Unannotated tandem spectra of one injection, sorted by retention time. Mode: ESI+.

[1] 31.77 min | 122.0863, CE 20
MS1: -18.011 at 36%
Ion m/z, height
122.1015, 100

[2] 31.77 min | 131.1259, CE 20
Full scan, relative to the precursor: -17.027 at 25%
Ion m/z, height
86.1001, 100

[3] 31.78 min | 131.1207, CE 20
Ion m/z, height
86.1002, 100
131.1221, 33

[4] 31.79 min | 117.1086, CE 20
Ion m/z, height
72.0842, 100
70.0688, 39

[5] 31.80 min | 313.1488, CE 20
Ion m/z, height
91.0582, 100
311.2061, 25
149.0285, 22

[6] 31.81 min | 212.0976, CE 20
Ion m/z, height
89.0626, 100

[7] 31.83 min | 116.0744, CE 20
Ion m/z, height
72.0842, 100
70.0683, 38

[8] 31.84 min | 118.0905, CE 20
Ion m/z, height
72.0844, 100

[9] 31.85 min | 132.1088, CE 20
Ion m/z, height
86.1001, 100

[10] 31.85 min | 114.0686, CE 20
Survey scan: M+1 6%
Ion m/z, height
114.0706, 100
70.0688, 97

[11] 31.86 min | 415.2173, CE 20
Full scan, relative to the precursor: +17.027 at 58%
Ion m/z, height
119.0910, 100

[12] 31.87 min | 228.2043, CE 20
Ion m/z, height
95.0898, 100
83.0886, 36

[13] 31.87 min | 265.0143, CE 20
Ion m/z, height
250.9949, 100
241.9948, 56
223.9832, 56
251.9895, 28

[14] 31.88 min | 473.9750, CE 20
Ion m/z, height
464.9649, 100

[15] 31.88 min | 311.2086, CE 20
Ion m/z, height
91.0583, 100
149.0286, 30
311.2057, 28

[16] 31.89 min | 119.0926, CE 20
Ion m/z, height
72.0844, 100

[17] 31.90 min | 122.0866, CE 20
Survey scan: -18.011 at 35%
Ion m/z, height
122.1013, 100

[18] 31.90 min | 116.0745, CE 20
Ion m/z, height
72.0849, 100
70.0686, 57

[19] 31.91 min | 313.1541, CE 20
Ion m/z, height
91.0581, 100
149.0284, 73

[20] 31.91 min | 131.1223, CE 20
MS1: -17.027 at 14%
Ion m/z, height
86.0998, 100

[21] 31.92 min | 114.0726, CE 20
Ion m/z, height
70.0685, 100
114.0708, 94

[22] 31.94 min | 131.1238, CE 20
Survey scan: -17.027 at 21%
Ion m/z, height
86.1001, 100

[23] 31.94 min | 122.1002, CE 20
Ion m/z, height
122.0999, 100

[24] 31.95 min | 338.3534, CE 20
Ion m/z, height
338.3506, 100
90.0586, 59

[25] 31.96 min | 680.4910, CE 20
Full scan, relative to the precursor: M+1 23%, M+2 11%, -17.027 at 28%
Ion m/z, height
663.4658, 100
664.4714, 51
607.3982, 20
665.4620, 9

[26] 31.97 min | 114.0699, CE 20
Ion m/z, height
114.0716, 100
70.0691, 84

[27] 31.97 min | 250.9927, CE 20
Ion m/z, height
223.9831, 100
241.9947, 79
196.9710, 44
250.9961, 28

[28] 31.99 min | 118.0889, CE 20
Ion m/z, height
72.0844, 100

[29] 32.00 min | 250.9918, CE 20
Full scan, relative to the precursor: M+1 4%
Ion m/z, height
223.9836, 100
241.9940, 87
196.9742, 64
250.9940, 60

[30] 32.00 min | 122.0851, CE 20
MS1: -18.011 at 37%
Ion m/z, height
122.1002, 100

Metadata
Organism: Homo sapiens
Mass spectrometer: Bruker Impact II QqTOF
Method: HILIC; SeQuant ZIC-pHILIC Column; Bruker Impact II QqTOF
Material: serum
Clinical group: compensated NAFLD-related cirrhosis
Run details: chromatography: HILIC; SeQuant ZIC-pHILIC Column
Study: Cirrhosis-related metabolomics study
